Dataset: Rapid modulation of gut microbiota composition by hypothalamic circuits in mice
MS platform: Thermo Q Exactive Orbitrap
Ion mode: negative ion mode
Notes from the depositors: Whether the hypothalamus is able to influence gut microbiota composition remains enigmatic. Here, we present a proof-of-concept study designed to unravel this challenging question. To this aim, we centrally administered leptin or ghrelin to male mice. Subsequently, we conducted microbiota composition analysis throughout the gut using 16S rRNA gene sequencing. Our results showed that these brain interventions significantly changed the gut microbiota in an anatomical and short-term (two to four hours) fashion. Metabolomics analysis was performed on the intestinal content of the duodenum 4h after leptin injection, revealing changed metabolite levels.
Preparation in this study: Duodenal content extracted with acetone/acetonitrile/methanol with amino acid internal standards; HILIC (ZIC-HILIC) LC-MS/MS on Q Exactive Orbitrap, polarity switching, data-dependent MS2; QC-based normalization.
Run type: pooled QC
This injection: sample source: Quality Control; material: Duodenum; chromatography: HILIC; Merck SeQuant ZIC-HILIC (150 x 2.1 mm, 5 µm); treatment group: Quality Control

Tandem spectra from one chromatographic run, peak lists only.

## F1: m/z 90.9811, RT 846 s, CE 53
66.6371;100|59.9853;81

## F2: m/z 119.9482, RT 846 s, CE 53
61.9883;100|91.9908;30|91.0142;16|71.8896;16

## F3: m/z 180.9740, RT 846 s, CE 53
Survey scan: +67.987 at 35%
91.9897;100|118.9335;82|92.0264;72|118.9854;65

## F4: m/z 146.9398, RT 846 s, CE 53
61.9883;100

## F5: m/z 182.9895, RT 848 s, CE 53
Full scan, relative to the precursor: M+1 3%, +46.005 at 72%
68.9958;100|112.9871;23

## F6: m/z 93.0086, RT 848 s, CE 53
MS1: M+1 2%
65.0145;100|74.5570;98|63.2571;85|79.9686;85|52.5247;67|50.8874;67

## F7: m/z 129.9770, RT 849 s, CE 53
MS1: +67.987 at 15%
61.9883;100|88.0412;10|86.6916;7|88.9716;6|53.5071;5

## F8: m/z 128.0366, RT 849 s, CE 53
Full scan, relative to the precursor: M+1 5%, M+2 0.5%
84.9438;100|85.3104;40|59.0585;39|59.1029;34|51.3100;32|51.7723;31

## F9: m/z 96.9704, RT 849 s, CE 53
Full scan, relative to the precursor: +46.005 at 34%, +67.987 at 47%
78.9595;100|79.9582;9|96.9711;5|58.9926;2

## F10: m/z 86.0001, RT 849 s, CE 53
86.0002;100|74.1285;49|55.6288;39|55.0330;38

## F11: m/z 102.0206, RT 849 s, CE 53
85.2336;100|96.8804;98|68.9726;94|93.8231;92|55.5884;77

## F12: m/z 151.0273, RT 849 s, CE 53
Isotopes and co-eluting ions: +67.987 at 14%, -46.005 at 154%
151.0276;100|59.0137;68|79.8812;62|52.9090;58

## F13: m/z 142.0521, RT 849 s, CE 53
81.8889;100|102.4811;91|79.3337;89|77.3653;89|60.0228;81

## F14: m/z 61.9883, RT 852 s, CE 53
61.9883;100

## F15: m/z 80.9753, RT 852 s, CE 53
76.2202;100|70.3413;93|53.3640;89

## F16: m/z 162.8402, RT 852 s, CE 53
162.8413;100|85.1179;76|58.8702;65|72.2169;64|73.6537;63|65.6946;63

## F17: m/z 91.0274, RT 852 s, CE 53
71.7586;100|62.1012;89|54.1602;69

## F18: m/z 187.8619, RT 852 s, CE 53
61.9885;100|159.8793;57|141.8700;48|185.8583;21

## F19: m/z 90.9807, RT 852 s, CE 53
55.2915;100|80.6078;91|62.5482;85

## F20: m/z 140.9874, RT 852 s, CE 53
138.8607;100|132.2450;99|117.9156;89|60.7428;78|61.8751;68

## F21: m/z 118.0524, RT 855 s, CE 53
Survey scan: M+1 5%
74.0253;100|91.9906;71|72.0095;47|113.7423;34|65.4824;27|59.6781;25|57.3995;24

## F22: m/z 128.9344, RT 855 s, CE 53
84.9438;100|90.8203;43|77.9678;42|67.2486;38|80.0455;37|88.4845;35

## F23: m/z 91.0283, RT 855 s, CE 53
66.2848;100|66.7087;84

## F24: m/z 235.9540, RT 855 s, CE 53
61.9883;100|91.9893;12|143.8936;8|91.9945;8|57.0129;6

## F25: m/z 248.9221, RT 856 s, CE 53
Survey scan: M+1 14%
91.9918;100|99.9268;92|179.7047;75|114.8103;73|152.7578;70|51.0773;67|135.2684;67|110.3184;64|73.8261;59|58.5278;58|52.2987;56|57.1740;53

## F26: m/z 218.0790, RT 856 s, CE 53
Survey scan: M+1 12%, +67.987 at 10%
91.9892;100|61.9885;87|104.1266;75|129.8841;69

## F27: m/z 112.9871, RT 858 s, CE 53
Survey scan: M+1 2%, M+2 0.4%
68.9959;100|112.9869;4|79.9576;3

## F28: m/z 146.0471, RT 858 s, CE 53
91.9904;100|61.9883;75|142.8257;54|60.8946;43

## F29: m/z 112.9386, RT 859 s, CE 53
68.9958;100|91.9927;3|79.9578;3|112.9386;3

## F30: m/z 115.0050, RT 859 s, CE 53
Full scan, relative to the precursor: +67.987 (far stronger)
91.9893;100|101.7077;30|55.6135;26|54.3569;25|60.3266;24|68.9963;24|54.5246;24|57.9543;23

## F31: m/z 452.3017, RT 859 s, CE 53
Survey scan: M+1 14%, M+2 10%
362.8073;100|189.0197;96|224.1961;85|79.9378;73

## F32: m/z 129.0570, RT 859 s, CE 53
84.9439;100|69.5627;43|55.5918;35|65.4511;33

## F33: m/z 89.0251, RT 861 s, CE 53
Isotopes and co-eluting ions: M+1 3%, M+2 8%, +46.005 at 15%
89.0251;100|87.0095;3|87.5000;2|71.0140;2|84.2104;2|80.2185;2

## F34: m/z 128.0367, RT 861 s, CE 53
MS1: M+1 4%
128.0368;100|103.5910;6|114.8395;6|58.3924;6|67.4303;6|88.7803;6|63.2028;5

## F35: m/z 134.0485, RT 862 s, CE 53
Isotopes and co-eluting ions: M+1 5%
134.0490;100|107.0378;42|92.0265;28|61.9643;14

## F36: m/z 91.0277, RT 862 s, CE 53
81.5446;100|54.7691;77

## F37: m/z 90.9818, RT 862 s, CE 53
89.0003;100|77.3975;99|76.1395;94|65.2748;93

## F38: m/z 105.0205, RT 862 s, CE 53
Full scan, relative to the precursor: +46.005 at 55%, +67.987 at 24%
59.0139;100|91.9936;26

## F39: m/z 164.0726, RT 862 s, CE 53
91.9926;100|81.2821;73|107.5159;70|52.8405;66|67.4763;62|66.8279;57|55.1844;56

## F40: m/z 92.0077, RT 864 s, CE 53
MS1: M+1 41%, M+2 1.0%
62.2513;100

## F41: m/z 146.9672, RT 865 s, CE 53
61.9884;100

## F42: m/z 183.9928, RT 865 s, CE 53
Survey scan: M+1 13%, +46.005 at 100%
68.9959;100|69.9995;37|113.9906;20|122.0331;9|157.1916;9|84.0388;8|57.9756;7

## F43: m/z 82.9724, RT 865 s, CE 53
76.6310;100|64.7946;94|73.3008;87|61.9157;85|53.6429;73

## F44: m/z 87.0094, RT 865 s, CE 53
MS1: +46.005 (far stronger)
74.9804;100|74.5786;84|78.2850;83|56.7195;82|65.3502;81|51.1330;74|50.7108;72

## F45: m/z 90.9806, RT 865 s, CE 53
63.7959;100|56.9348;77|51.5573;73

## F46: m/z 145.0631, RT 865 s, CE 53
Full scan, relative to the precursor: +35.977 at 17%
91.9884;100|137.5642;38|124.0151;37|78.7159;34|63.1436;33

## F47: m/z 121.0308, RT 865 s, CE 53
121.0311;100|81.4417;44|77.7341;43|101.9277;40|63.9879;34|51.6764;30|50.6033;30

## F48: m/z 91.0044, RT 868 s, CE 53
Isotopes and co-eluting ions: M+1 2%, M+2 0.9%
91.3250;100

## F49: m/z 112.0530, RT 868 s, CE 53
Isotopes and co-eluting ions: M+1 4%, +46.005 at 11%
112.0531;100|91.9936;4|96.9770;2|101.1187;2

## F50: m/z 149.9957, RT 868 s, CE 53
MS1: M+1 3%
149.9967;100|126.9612;71|105.3785;65|70.6973;58|63.8865;54

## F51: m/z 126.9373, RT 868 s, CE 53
82.9466;100|86.9751;18|88.7908;17|105.6748;17|116.6751;16|83.6399;16|64.8384;16|54.5483;13

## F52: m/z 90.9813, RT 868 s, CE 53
84.5025;100|51.6396;85|72.4112;71

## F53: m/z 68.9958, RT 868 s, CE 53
61.7403;100|61.4843;85|61.0540;82|50.0782;71|63.8116;71

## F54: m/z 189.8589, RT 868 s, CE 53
61.9884;100|143.8669;64|161.8774;44|91.9891;29|91.9937;26

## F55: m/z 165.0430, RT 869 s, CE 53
78.9595;100|96.9610;33|165.0433;32|102.8665;20|91.9904;20|110.0778;19|109.0933;18|54.9028;16

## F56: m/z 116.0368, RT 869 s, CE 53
91.9904;100|87.7013;97|75.6715;84|67.7054;79

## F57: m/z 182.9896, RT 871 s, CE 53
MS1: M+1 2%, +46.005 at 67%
68.9958;100|112.9871;26

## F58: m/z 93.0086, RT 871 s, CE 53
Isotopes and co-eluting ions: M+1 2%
93.0104;100|90.8074;99|85.6433;84|61.9465;83|50.8387;72|54.5850;70

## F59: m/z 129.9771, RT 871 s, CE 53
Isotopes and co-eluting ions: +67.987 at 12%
61.9883;100|91.9913;13|122.3287;9|80.1437;8|61.3763;8|54.3269;8|56.3823;7

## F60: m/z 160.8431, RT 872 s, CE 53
160.8434;100|128.7102;68|76.6721;64|83.0150;62|120.6937;61|68.1956;61|51.6865;56

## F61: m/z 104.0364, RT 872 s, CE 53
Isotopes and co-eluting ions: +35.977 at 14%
74.0250;100|72.0096;39|69.4959;38|54.9000;34

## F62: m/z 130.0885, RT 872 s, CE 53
61.9884;100|91.9916;16|68.1091;15|66.2861;13|57.7454;12

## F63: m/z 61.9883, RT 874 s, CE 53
61.9884;100

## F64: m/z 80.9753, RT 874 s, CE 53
77.1408;100|51.2366;82|53.1499;82

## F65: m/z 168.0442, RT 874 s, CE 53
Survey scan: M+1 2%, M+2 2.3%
78.9594;100|91.9916;3

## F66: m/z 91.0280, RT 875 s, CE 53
66.5513;100|66.0807;88|62.7016;85|65.9306;82

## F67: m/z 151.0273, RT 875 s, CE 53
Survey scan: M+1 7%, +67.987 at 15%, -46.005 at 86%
151.0275;100|141.1170;71|86.7008;71|71.9325;66|55.2289;64|94.7898;62|77.2468;58|55.1692;57

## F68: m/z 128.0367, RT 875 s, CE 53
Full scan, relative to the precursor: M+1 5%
84.9437;100|91.9907;79|110.4566;44|78.2133;38|68.1004;36|57.7130;36

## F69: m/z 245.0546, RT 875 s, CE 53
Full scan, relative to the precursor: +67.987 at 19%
61.9884;100|98.6843;10|178.8428;9|85.5185;8|53.1343;8|72.5979;8|63.5295;7|64.0880;7

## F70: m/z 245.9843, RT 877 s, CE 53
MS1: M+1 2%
61.9884;100|91.9921;9|227.2897;3|149.8188;3

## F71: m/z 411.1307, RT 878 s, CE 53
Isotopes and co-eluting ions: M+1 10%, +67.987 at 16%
78.9594;100|91.9894;16|91.9944;9|85.9371;7|107.9192;7|203.7865;6

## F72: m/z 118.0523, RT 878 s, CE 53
74.0249;100|91.9909;86|72.0093;67|102.1576;51|55.4053;42|61.3421;40|50.7296;38

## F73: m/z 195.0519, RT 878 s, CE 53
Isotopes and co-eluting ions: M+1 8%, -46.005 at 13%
75.0093;100|195.0533;59|137.0847;52|59.0140;49

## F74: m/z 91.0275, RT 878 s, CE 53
59.8577;100|71.4076;93|52.0769;92

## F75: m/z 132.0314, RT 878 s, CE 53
93.4148;100|107.2673;98|67.4374;95|82.4052;92|52.9694;82|74.6342;80|60.4022;78|51.0990;75|60.0136;74|54.3224;73

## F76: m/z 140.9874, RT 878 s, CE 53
91.9905;100|66.8322;65|71.0949;44|61.8252;41|51.0181;39

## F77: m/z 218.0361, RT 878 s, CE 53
78.9596;100|91.9893;68|196.1084;37|125.5007;37|139.6193;32|64.8165;30|57.1770;28

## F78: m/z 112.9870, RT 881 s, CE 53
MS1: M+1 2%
68.9958;100|69.1427;2|53.4464;2|62.4929;2|51.1912;2

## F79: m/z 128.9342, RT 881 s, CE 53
84.9436;100|84.4665;48|69.8809;48|113.3265;38|78.6965;38|50.3203;35|109.5962;34

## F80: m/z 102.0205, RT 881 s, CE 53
91.9921;100|64.1724;87|94.8832;83

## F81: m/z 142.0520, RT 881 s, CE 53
91.9908;100|69.5367;39|92.9224;31|73.1367;29

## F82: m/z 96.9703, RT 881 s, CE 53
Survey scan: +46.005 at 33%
78.9595;100|79.9578;31|74.9127;5

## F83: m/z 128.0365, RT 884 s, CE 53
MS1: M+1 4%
128.0366;100|82.0302;4|116.2424;3|60.6368;3|57.2864;2

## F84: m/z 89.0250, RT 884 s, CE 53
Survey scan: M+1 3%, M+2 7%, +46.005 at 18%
89.0252;100|87.0095;5|71.0143;3

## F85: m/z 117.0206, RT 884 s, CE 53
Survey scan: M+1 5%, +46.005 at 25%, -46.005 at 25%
73.0297;100|117.0209;39|91.9905;24|79.9994;9

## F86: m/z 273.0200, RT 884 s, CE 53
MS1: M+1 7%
68.9957;100|89.0251;29|91.9928;29|55.0238;16

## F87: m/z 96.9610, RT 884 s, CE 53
96.9611;100|78.9594;86|79.9578;38|52.9617;4|91.9888;4|92.8979;4

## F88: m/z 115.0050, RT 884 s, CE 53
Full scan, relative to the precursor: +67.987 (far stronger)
101.5078;100|89.6001;90|52.5459;79|71.2719;75|55.5165;71|58.1291;70

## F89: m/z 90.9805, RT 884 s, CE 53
86.7083;100|69.3132;86|62.4386;84|79.8644;83

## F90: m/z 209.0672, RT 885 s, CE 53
91.9920;100|149.0451;89|168.1423;87|61.0442;79

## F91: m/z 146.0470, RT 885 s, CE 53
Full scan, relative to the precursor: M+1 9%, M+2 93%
91.9888;100|97.2502;92|87.1323;87|139.5188;83|84.2371;82|63.2786;76|81.9528;67
